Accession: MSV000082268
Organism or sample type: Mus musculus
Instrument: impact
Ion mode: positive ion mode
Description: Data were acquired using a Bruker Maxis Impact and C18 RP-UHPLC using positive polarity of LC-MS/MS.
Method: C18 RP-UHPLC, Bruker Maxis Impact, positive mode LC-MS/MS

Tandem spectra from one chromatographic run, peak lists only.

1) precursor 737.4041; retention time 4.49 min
strong (>30%): 342.232 183.145 211.139 217.077
medium (5-30%): 615.318 245.180 343.235 615.819 189.082 316.144 110.069 461.726 566.792 251.145 672.306 559.224 70.065 510.252 184.148 607.308 365.187 461.278

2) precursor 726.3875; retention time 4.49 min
strong (>30%): 227.097 296.190 197.124 583.312 475.211 395.257 326.165 199.103 169.130
medium (5-30%): 455.255 584.314 342.175 249.121 150.055 492.307 427.262 297.194 367.262 228.101 295.183 298.170 245.124

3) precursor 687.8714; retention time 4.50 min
strong (>30%): 243.166
medium (5-30%): 244.168 217.079 189.084 70.064 251.141 110.068 687.865 559.227 445.184
weak (<5%): 244.090 316.140 672.308 655.283 146.114 593.285 462.222 478.269 86.093 494.225 171.072 644.313

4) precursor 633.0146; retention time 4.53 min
strong (>30%): 279.128 307.120 136.073 169.129 436.165 197.124
medium (5-30%): 231.166 86.095 280.131 510.791 202.082 183.145 211.138 116.066 308.124 437.161 70.064 273.104 310.206 118.083 209.085 247.102

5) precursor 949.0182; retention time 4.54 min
strong (>30%): 279.128 307.123 949.018 436.163 441.299 730.937 197.125
medium (5-30%): 169.130 745.363 731.442 632.281 231.166 615.860 136.073 833.437 308.126 616.360 833.934 890.480 211.139 273.102 310.206

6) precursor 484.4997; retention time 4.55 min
strong (>30%): 151.072
medium (5-30%): 191.102 175.071 289.174 136.073 152.076 279.128 271.161 217.078 247.093 372.189
weak (<5%): 177.085 227.098 126.020 203.101 290.178 464.280 141.016 169.134 245.107 261.188 113.021

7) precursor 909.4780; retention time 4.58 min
strong (>30%): 245.109 583.312
medium (5-30%): 342.174 455.255 827.416 235.139 217.128 246.111 638.338 584.316 136.072 263.133 340.156 296.191 308.191 472.284 409.236 828.417 453.236 427.265 888.452 537.289

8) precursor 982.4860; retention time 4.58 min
strong (>30%): 428.206
medium (5-30%): 331.153 429.208 323.165 395.220 226.113 120.078 526.259 575.270
weak (<5%): 195.108 217.079 278.144 473.264 922.437 296.155 430.207 332.157 673.328 809.358 314.127 367.228 295.169

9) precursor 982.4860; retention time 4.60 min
strong (>30%): 428.205
medium (5-30%): 429.208 331.154 323.165 120.078 526.258 226.114 395.221 575.270 195.109 278.143
weak (<5%): 296.155 430.211 922.449 217.077 367.227 212.136 332.158 673.322 234.103 411.179 809.362

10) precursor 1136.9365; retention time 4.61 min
strong (>30%): 601.323 602.326
medium (5-30%): 455.257 1032.588 342.174 260.154 700.390 147.074 638.340 504.273 603.327 1033.590 888.451 887.948
weak (<5%): 296.191 245.123 933.525 456.260 583.313 427.263 130.046 197.124

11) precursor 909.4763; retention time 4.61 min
strong (>30%): 245.109 583.314
medium (5-30%): 827.416 342.175 584.314 455.254 259.124 197.123 235.138 638.339 344.176 296.190 246.110 217.130 427.262 136.071 472.284 308.190 828.416 409.230 195.110 340.153

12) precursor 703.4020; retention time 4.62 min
strong (>30%): 136.072 292.123 231.165 199.175 227.170 86.095 421.163 647.325 181.092 258.101
medium (5-30%): 183.144 169.130 390.229 211.140 405.204 518.286 648.333 197.124 293.122 230.108 70.065 534.245

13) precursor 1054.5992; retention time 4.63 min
strong (>30%): 1054.598 647.328 292.122 227.169 421.162 441.298
medium (5-30%): 518.286 136.072 648.329 258.102 199.176 534.244 390.231 956.526 939.520 843.445 939.018 211.139 619.333 996.063 995.561 405.204

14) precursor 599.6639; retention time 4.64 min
strong (>30%): 136.072 292.123 146.114 181.092
medium (5-30%): 421.161 169.130 86.095 197.123 258.104 183.145 70.064 293.124 275.097 137.075 310.203 264.129 241.072 211.140 119.045 410.242 155.077 336.196

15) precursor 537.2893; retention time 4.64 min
strong (>30%): 136.072 199.174
medium (5-30%): 181.093 292.121 169.128 227.170 86.095 137.077 514.767 457.719 507.255 466.239 102.053 182.102 379.199 197.127 502.268 537.281 230.104 170.135 416.727 119.046

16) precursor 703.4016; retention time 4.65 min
strong (>30%): 136.072 227.171 199.176 292.124 86.095 231.165 421.165 181.094 169.130
medium (5-30%): 258.104 647.327 183.145 70.065 197.124 390.228 211.141 518.288 293.129 228.174 648.329 683.378 407.258

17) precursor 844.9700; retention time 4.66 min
strong (>30%): 187.140 342.232 211.138 215.134 183.145
medium (5-30%): 343.235 431.206 245.181 844.973 607.307 188.144 86.095 552.366 494.227 409.201 216.137 530.268 316.180 809.369 413.193 461.276 674.354

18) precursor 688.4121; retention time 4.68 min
strong (>30%): 169.130 197.124
medium (5-30%): 183.146 688.414 310.206 211.140 510.794 356.247 616.355 70.065 170.133 559.318 198.128 559.820 367.227 146.114 511.289 615.855 86.095 496.797
weak (<5%): 155.079 259.197

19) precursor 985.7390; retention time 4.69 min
strong (>30%): 428.205 442.221
medium (5-30%): 331.154 429.207 323.164 443.224 226.113 120.078 345.171 526.257 395.219 922.453 296.155 673.320 278.144 367.226 195.108 809.362 212.136 943.138 217.077 430.210

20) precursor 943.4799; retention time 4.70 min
strong (>30%): 583.313 227.098 475.212 838.420 638.338 326.164 455.255 838.919 781.874
medium (5-30%): 249.121 584.312 340.156 217.129 342.170 199.103 197.123 296.191 261.118 391.225 409.233 537.291 395.260

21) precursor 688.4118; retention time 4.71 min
strong (>30%): 169.129 197.124
medium (5-30%): 183.145 688.409 211.140 310.211 146.115 559.318 70.064 616.362 86.096 356.250 245.181 357.251 268.165 559.816 393.220 336.191 367.220 388.731 185.158 511.304

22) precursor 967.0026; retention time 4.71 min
strong (>30%): 475.212 583.312 227.097 326.164 638.340 342.173 235.139 584.315 455.255
medium (5-30%): 887.949 888.448 249.120 245.123 537.290 296.191 217.128 263.133 476.215 409.237 340.153 136.072 756.888

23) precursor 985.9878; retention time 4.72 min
strong (>30%): 428.205 442.220
medium (5-30%): 120.078 331.153 323.164 429.209 395.221 345.170 443.223 226.114 195.108 809.363 526.258 278.143 296.153 922.442 245.124 367.226 673.323 212.133 672.298 217.077

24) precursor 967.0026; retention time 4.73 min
strong (>30%): 583.312 475.213 227.098 326.165 638.338 455.256 584.316 342.174 245.122 235.139
medium (5-30%): 217.128 296.190 249.120 888.452 199.103 197.124 340.154 537.290 263.132 409.236 809.405 476.216

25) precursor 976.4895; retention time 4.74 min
strong (>30%): 235.138 136.072 217.128 245.123 263.133 340.154 710.018 475.212
medium (5-30%): 360.184 709.684 910.955 700.341 453.235 710.353 756.886 227.097 226.114 428.206 757.386 638.339 236.142 700.845

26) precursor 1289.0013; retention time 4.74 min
strong (>30%): 475.212 583.312 326.164 227.098
medium (5-30%): 1057.519 476.215 584.314 1058.522 455.255 1032.591 887.949 888.450 638.338 603.268 342.174 249.121 199.103 477.213 1033.590 1059.522 555.317 327.167

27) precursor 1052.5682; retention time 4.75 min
strong (>30%): 342.231 1052.567 216.093 303.124 360.184 285.114
medium (5-30%): 392.182 517.249 211.141 499.239 323.164 398.190 416.202 612.327 183.147 263.129 552.367 802.502 583.311 343.236 491.248 630.334

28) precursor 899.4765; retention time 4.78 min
strong (>30%): 245.109 583.312
medium (5-30%): 827.412 342.173 340.155 455.257 638.336 584.314 226.114 365.210 246.112 337.218 453.236 828.417 609.325 217.128 263.134 472.283 197.124 296.189 120.079 409.233

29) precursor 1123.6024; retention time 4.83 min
strong (>30%): 601.322 602.325
medium (5-30%): 1032.590 340.154 1033.594 638.340 455.256 342.174 700.390 147.074 260.155 453.234 933.521 603.329 871.453 504.271 296.190 867.945
weak (<5%): 868.448 308.191 834.458 365.212

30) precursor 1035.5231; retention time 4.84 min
strong (>30%): 640.354 392.185 323.165 641.357 491.251 410.197
medium (5-30%): 526.258 120.078 395.219 428.205 393.190 942.807 296.155 226.114 922.451 673.319 295.166 187.104 809.360 543.304 159.109 278.144
